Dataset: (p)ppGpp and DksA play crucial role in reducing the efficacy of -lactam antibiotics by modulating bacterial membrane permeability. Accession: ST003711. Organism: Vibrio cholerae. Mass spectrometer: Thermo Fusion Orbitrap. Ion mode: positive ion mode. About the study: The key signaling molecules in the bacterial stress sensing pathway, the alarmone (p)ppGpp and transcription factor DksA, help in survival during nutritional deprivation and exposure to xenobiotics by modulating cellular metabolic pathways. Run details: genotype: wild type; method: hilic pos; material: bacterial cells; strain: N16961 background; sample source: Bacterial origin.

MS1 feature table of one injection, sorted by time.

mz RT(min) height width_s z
668.0743 0.84 2.9e5 7 1
603.4035 0.87 4.4e5 5 1
533.3494 0.87 3.5e5 5 -
343.0743 0.87 3.1e5 5 -
417.1263 0.87 2.0e5 5 -
513.2532 0.87 1.6e5 5 -
371.1057 0.87 1.3e5 5 -
504.3239 0.90 4.1e6 7 1
492.3240 0.90 1.4e6 7 1
545.3505 0.90 9.5e5 7 1
336.3109 0.90 4.5e5 7 1
416.2678 0.90 4.4e5 5 1
475.2973 0.90 4.3e5 7 1
525.2529 0.90 3.9e5 7 1
532.3547 0.90 3.5e5 5 -
487.2973 0.90 2.4e5 7 1
488.3252 0.90 1.9e5 5 -
444.2991 0.90 1.8e5 7 -
678.5069 0.90 1.8e5 5 -
481.2233 0.90 1.6e5 5 -
437.1971 0.90 1.5e5 5 -
364.3422 0.90 1.4e5 7 -
704.5226 0.90 1.4e5 5 -
403.1107 0.90 1.2e5 5 -
319.2843 0.90 1.1e5 7 1
406.2337 0.90 8.2e4 5 -
785.4726 0.93 4.5e5 11 1
460.2939 0.93 4.4e5 7 1
380.3371 0.93 2.3e5 7 1
424.3633 0.93 1.6e5 7 -
787.4904 0.93 1.1e5 9 1
764.5436 0.96 6.3e6 9 1
575.5034 0.96 2.0e6 9 1
721.5017 0.96 1.1e6 9 1
792.5744 0.96 6.5e5 7 1
759.4571 0.96 6.3e5 12 1
577.5199 0.96 5.2e5 9 1
747.5166 0.96 4.3e5 9 1
778.5591 0.96 2.0e5 9 1
603.5348 0.96 1.4e5 7 1
752.5439 0.96 1.2e5 9 1
738.5280 0.99 1.3e7 9 1
549.4879 0.99 4.8e6 9 1
736.5126 0.99 2.4e6 7 1
712.5124 0.99 1.3e6 7 1
547.4717 0.99 6.7e5 9 1
523.4721 0.99 5.6e5 9 1
710.4967 0.99 4.6e5 7 1
719.4857 0.99 1.7e5 7 1
521.4565 0.99 1.6e5 7 1
695.4863 0.99 1.0e5 7 1
547.4585 1.02 4.0e6 5 1
576.4930 1.02 7.7e5 5 -
680.4801 1.02 6.1e5 7 1
663.4537 1.02 3.0e5 7 1
757.4418 1.02 1.0e5 11 1
647.4587 1.02 9.7e4 7 -
315.2530 1.05 3.8e6 7 1
332.2795 1.05 1.1e6 7 1
540.5349 1.05 7.2e5 9 1
353.2088 1.05 4.1e5 7 -
431.1786 1.05 4.0e5 7 -
543.3427 1.05 3.4e5 7 1
568.5663 1.05 2.6e5 9 1
310.3105 1.05 1.7e5 5 -
259.1903 1.05 1.0e5 7 -
596.5975 1.05 8.7e4 9 -
408.3682 1.08 2.5e6 9 1
502.3161 1.08 1.5e6 7 1
364.3421 1.08 1.2e6 7 1
512.5036 1.08 1.1e6 7 1
392.2547 1.08 8.2e5 7 -
409.2808 1.08 7.3e5 7 1
429.2976 1.08 5.9e5 7 -
427.2468 1.08 5.0e5 7 -
523.2455 1.08 4.9e5 7 1
485.2897 1.08 4.3e5 7 -
484.4724 1.08 4.3e5 7 1
391.3424 1.08 3.8e5 5 -
347.3154 1.08 2.8e5 7 -
456.4413 1.08 2.5e5 7 -
407.3013 1.08 2.4e5 9 -
385.2723 1.08 2.3e5 5 -
291.1939 1.08 1.9e5 7 -
784.5325 1.08 1.9e5 7 1
308.2948 1.08 1.8e5 7 -
393.7447 1.08 1.7e5 5 -
664.4911 1.08 1.6e5 9 1
393.2057 1.08 1.6e5 7 -
429.2434 1.08 1.6e5 7 -
486.3788 1.08 1.5e5 7 -
690.5062 1.08 1.0e5 9 1
98.4461 1.08 9.8e4 7 -
510.4155 1.08 9.6e4 7 -
393.2861 1.11 2.9e8 7 1
376.2597 1.11 5.9e7 7 1
768.5383 1.11 5.0e7 7 1
414.2154 1.11 8.4e6 11 1
540.4468 1.11 4.9e6 7 1
496.4207 1.11 4.8e6 7 1
751.5113 1.11 4.7e6 7 1
452.3945 1.11 4.3e6 7 1
584.4731 1.11 4.2e6 7 1
789.4671 1.11 4.1e6 7 1
628.4992 1.11 2.9e6 7 1
434.3125 1.11 2.6e6 9 1
424.3633 1.11 1.3e6 7 1
421.3172 1.11 1.1e6 11 1
468.3895 1.11 1.1e6 9 1
517.3501 1.11 1.0e6 7 1
473.3239 1.11 9.3e5 7 1
561.3762 1.11 9.1e5 7 1
380.3370 1.11 8.8e5 7 1
605.4025 1.11 8.7e5 5 1
336.3108 1.11 5.8e5 7 1
398.2415 1.11 4.2e5 11 1
518.3113 1.11 3.2e5 7 1
773.4932 1.11 3.2e5 7 1
445.2926 1.11 2.7e5 7 -
539.2405 1.11 2.6e5 7 -
477.3435 1.11 2.4e5 7 -
319.2845 1.11 2.3e5 7 1
489.3185 1.11 2.2e5 12 -
809.5644 1.11 1.9e5 7 1
499.2691 1.11 1.7e5 9 -
363.3100 1.11 1.7e5 7 -
501.2846 1.11 1.7e5 7 -
353.1964 1.11 1.4e5 9 -
555.2358 1.11 1.4e5 9 1
401.2670 1.11 1.4e5 7 -
361.2366 1.11 1.1e5 7 -
300.2897 1.11 1.1e5 7 -
796.5690 1.11 9.7e4 9 -
357.2396 1.11 9.5e4 7 -
390.2393 1.11 8.5e4 9 -
432.2381 1.14 7.9e6 7 1
453.1674 1.14 5.3e6 7 1
415.2115 1.14 4.0e6 7 1
672.5255 1.14 2.1e6 7 1
716.5516 1.14 1.6e6 7 1
760.5779 1.14 1.0e6 7 1
512.4156 1.14 8.2e5 7 1
649.4286 1.14 6.3e5 7 1
556.4418 1.14 6.2e5 7 1
804.6040 1.14 5.8e5 7 1
600.4680 1.14 5.2e5 7 -
449.3487 1.14 5.2e5 11 1
460.2694 1.14 5.1e5 7 -
693.4548 1.14 4.6e5 7 1
848.6302 1.14 3.8e5 5 1
644.4944 1.14 3.6e5 5 -
517.2796 1.14 2.9e5 7 1
112.8958 1.14 2.3e5 14 -
688.5206 1.14 2.3e5 5 -
395.3671 1.14 2.2e5 9 -
391.2214 1.14 2.1e5 9 -
533.3451 1.14 1.9e5 7 -
577.3713 1.14 1.7e5 7 -
825.5337 1.14 1.6e5 5 1
437.1939 1.14 1.6e5 5 -
738.4848 1.14 1.5e5 5 -
119.0856 1.14 1.3e5 7 -
281.1385 1.14 1.2e5 7 -
472.3634 1.14 1.2e5 7 -
782.5102 1.14 1.2e5 12 -
534.3061 1.14 1.0e5 9 -
279.0934 1.17 3.0e6 7 1
473.2646 1.17 2.5e6 9 1
337.1464 1.17 3.8e5 5 -
238.0993 1.17 3.5e5 5 -
455.3452 1.17 3.4e5 7 2
730.2297 1.17 2.9e5 9 1
272.2584 1.17 2.2e5 7 -
499.3715 1.17 2.1e5 5 -
448.2329 1.17 1.9e5 5 -
288.2534 1.17 1.6e5 5 -
317.0493 1.17 1.5e5 5 -
637.4683 1.17 1.4e5 5 -
892.6567 1.17 1.3e5 7 -
593.4421 1.17 1.3e5 7 -
732.5467 1.17 1.2e5 7 -
659.4811 1.17 1.2e5 5 -
615.4553 1.17 1.2e5 7 -
703.5073 1.17 1.1e5 7 2
244.2271 1.17 9.6e4 7 -
543.3983 1.17 9.2e4 7 -
533.2745 1.17 8.5e4 7 -
511.3030 1.20 5.4e5 7 -
493.2924 1.20 3.4e5 5 -
311.2581 1.20 2.1e5 5 -
139.9147 1.20 1.6e5 7 -
513.3189 1.20 1.3e5 7 -
469.1625 1.20 1.2e5 7 -
747.5334 1.20 1.1e5 7 -
681.4948 1.20 9.3e4 7 2
339.2893 1.20 8.4e4 7 -
429.1907 1.20 8.2e4 9 -
485.2874 1.22 1.2e6 7 1
467.2768 1.22 7.4e5 7 -
483.2718 1.22 4.0e5 7 1
465.2612 1.22 2.3e5 7 -
449.2664 1.22 2.0e5 7 -
313.2737 1.22 1.5e5 7 -
447.2013 1.22 1.2e5 7 -
521.2276 1.22 1.1e5 7 -
501.3533 1.25 1.6e5 7 -
248.1645 1.25 1.4e5 7 -
744.5536 1.28 1.4e6 7 -
316.2119 1.28 6.5e5 5 1
653.4270 1.28 1.1e5 7 2
716.5226 1.31 9.4e6 11 1
718.5380 1.31 3.1e6 9 1
730.5379 1.31 3.9e5 9 -
675.4399 1.31 1.1e5 7 -
741.4796 1.31 8.3e4 7 -
690.5070 1.34 1.9e7 9 1
688.4915 1.34 4.2e6 9 1
704.5226 1.34 1.6e5 11 1
351.2491 1.34 1.4e5 5 -
549.4880 1.34 1.0e5 9 -
399.3582 1.37 2.7e6 5 1
664.4913 1.37 2.5e6 7 1
290.2690 1.37 2.1e6 7 1
651.5669 1.37 1.9e6 5 1
427.3895 1.37 1.8e6 7 1
662.4755 1.37 1.4e6 7 1
243.1830 1.37 8.1e5 7 2
485.3585 1.37 7.2e5 7 1
272.2585 1.37 3.2e5 7 -
649.5513 1.37 2.9e5 5 1
677.5826 1.37 1.9e5 5 -
706.5018 1.37 1.8e5 9 1
521.3354 1.37 1.6e5 7 1
660.4598 1.37 1.5e5 7 1
636.4602 1.37 1.5e5 7 1
288.2898 1.37 1.2e5 7 -
732.5171 1.37 9.0e4 7 1
704.4861 1.37 8.6e4 7 1
676.4917 1.37 8.4e4 7 -
304.3000 1.40 1.5e7 7 1
332.3313 1.40 1.5e7 7 1
274.2741 1.40 7.9e6 7 1
454.2929 1.40 4.3e6 7 1
480.3085 1.40 3.2e6 7 1
452.2773 1.40 2.7e6 7 1
302.3055 1.40 1.9e6 7 1
625.5513 1.40 1.4e6 7 1
330.3367 1.40 9.7e5 7 1
728.4625 1.40 6.2e5 11 1
371.3268 1.40 6.2e5 7 -
343.2955 1.40 5.7e5 7 -
318.3003 1.40 4.5e5 7 -
623.5358 1.40 3.8e5 7 1
356.3523 1.40 3.3e5 7 -
358.3679 1.40 3.1e5 7 -
457.4111 1.40 3.0e5 7 -
437.3140 1.40 2.5e5 7 -
482.3243 1.40 2.1e5 7 -
443.2329 1.40 2.1e5 7 -
520.3327 1.40 1.9e5 7 -
476.3066 1.40 1.9e5 7 -
492.2487 1.40 1.9e5 9 -
306.2639 1.40 1.8e5 7 -
564.3589 1.40 1.8e5 7 -
335.2540 1.40 1.8e5 7 -
432.2803 1.40 1.8e5 7 -
426.2615 1.40 1.8e5 7 -
388.2541 1.40 1.7e5 7 -
360.3625 1.40 1.6e5 7 -
344.2279 1.40 1.5e5 9 -
485.4424 1.40 1.5e5 7 -
650.3959 1.40 1.4e5 7 2
490.2332 1.40 1.4e5 5 1
346.3315 1.40 1.4e5 7 -
584.3563 1.40 1.4e5 7 2
726.4466 1.40 1.3e5 11 1
518.2644 1.40 1.3e5 7 -
608.3845 1.40 1.3e5 7 -
628.3827 1.40 1.3e5 7 2
597.5202 1.40 1.2e5 7 -
300.2018 1.40 1.2e5 12 -
694.4217 1.40 1.2e5 7 2
465.3454 1.40 1.1e5 7 -
604.3538 1.40 1.1e5 7 -
648.3801 1.40 1.0e5 7 -
288.2534 1.40 1.0e5 11 -
560.3277 1.40 9.8e4 7 -
652.4117 1.40 9.7e4 7 -
672.4088 1.40 9.5e4 9 2
494.3243 1.40 8.4e4 7 -
716.4357 1.40 8.3e4 7 -
239.1489 1.46 9.2e4 18 1
277.1048 1.46 8.7e4 14 -
227.1754 1.49 2.4e5 16 1
195.1227 1.49 1.3e5 16 -
233.0786 1.49 1.1e5 14 -
140.0020 1.49 8.8e4 23 -
136.9403 1.52 3.5e5 23 1
298.0969 1.52 1.5e5 23 1
181.0285 1.52 8.2e4 21 -
123.0554 1.58 6.1e6 14 1
336.6907 1.61 9.2e4 18 -
260.7609 1.61 8.4e4 18 -
112.8959 1.67 5.3e5 23 -
114.8928 1.67 1.8e5 23 -
262.7580 1.67 9.2e4 19 -
330.3367 1.70 3.5e5 9 1
114.8939 1.70 8.3e4 23 -
79.0214 1.73 3.6e5 14 1
192.1594 1.73 1.1e5 18 1
302.3055 1.76 9.3e5 9 1
752.9287 1.76 1.1e5 9 -
754.9258 1.79 1.3e5 9 -
756.9228 1.79 1.0e5 9 -
274.2742 1.81 5.9e6 11 1
318.3003 1.81 2.1e5 11 1
168.0655 1.84 1.5e5 12 1
311.0987 1.87 5.0e5 25 1
137.0459 1.87 9.4e4 25 -
246.2429 1.90 8.6e5 12 1
176.0917 1.90 1.2e5 14 1
733.9962 1.93 3.4e5 25 -
730.0021 1.96 1.4e5 25 -
139.0503 1.96 1.4e5 21 -
480.3085 2.02 2.7e5 12 1
713.0673 2.05 3.0e6 16 1
711.0702 2.05 2.7e6 16 1
717.0611 2.05 1.4e6 16 1
709.0730 2.05 1.3e6 16 1
338.0503 2.05 4.3e5 16 -
285.0471 2.05 3.9e5 16 -
340.0473 2.05 3.2e5 16 -
707.0759 2.05 3.2e5 16 1
731.9991 2.05 2.8e5 25 1
735.9933 2.05 2.7e5 25 1
287.0441 2.05 2.5e5 16 -
283.0500 2.05 2.4e5 16 -
552.0602 2.05 2.2e5 16 -
336.0532 2.05 2.0e5 16 -
553.0588 2.05 2.0e5 16 -
721.0550 2.05 1.9e5 16 -
554.0572 2.05 1.8e5 16 1
177.0435 2.05 1.8e5 16 -
179.0406 2.05 1.8e5 16 -
716.0605 2.05 1.5e5 16 -
342.0444 2.05 1.3e5 16 -
551.0617 2.05 1.3e5 16 -
393.0506 2.05 1.3e5 14 -
391.0535 2.05 1.3e5 16 -
446.0538 2.05 1.3e5 16 1
499.0570 2.05 1.2e5 16 1
444.0568 2.05 1.0e5 16 1
550.0632 2.05 9.2e4 16 -
874.0735 2.05 8.9e4 16 1
497.0600 2.05 8.9e4 16 1
358.9800 2.08 8.3e4 265 -
454.2929 2.11 4.4e5 14 1
452.2772 2.14 3.0e5 16 1
246.0972 2.14 1.0e5 11 1
288.2533 2.17 2.4e5 11 1
754.9256 2.17 1.3e5 7 -
756.9228 2.17 1.2e5 7 -
752.9285 2.17 1.1e5 7 -
262.2377 2.17 9.5e4 9 1
349.0546 2.17 8.5e4 7 -
218.2116 2.20 1.8e6 11 1
302.0637 2.20 8.4e4 12 1
231.1703 2.23 1.5e5 11 1
326.3782 2.23 1.2e5 7 1
260.7609 2.26 9.9e4 55 -
112.8959 2.29 6.0e5 59 -
262.7580 2.29 1.1e5 55 -
336.6907 2.29 9.5e4 55 -
124.0394 2.32 6.1e6 9 1
360.3626 2.32 9.3e5 9 1
346.3468 2.35 3.0e5 7 1
332.3313 2.40 9.4e7 9 1
290.2690 2.40 2.4e5 14 1
330.7277 2.40 1.8e5 9 -
333.9465 2.40 1.7e5 9 -
136.0618 2.43 5.8e5 16 1
318.3156 2.46 4.5e5 9 1
305.7152 2.52 1.9e5 9 -
304.3650 2.52 1.8e5 11 1
304.3000 2.55 1.0e8 11 1
302.8943 2.55 1.9e5 9 -
212.2373 2.55 1.1e5 11 1
137.0459 2.58 4.3e6 16 1
175.0018 2.58 2.3e6 16 1
304.2360 2.58 1.2e5 11 1
304.3676 2.58 1.1e5 12 1
114.0663 2.58 1.0e5 16 -
166.9508 2.58 8.8e4 11 -
159.0278 2.64 2.4e5 16 1
326.1096 2.67 8.4e5 23 1
284.3312 2.70 3.9e5 9 1
364.0654 2.73 3.0e5 27 1
268.1042 2.76 2.1e6 18 1
314.0638 2.88 3.3e6 9 1
276.1080 2.88 2.5e6 9 1
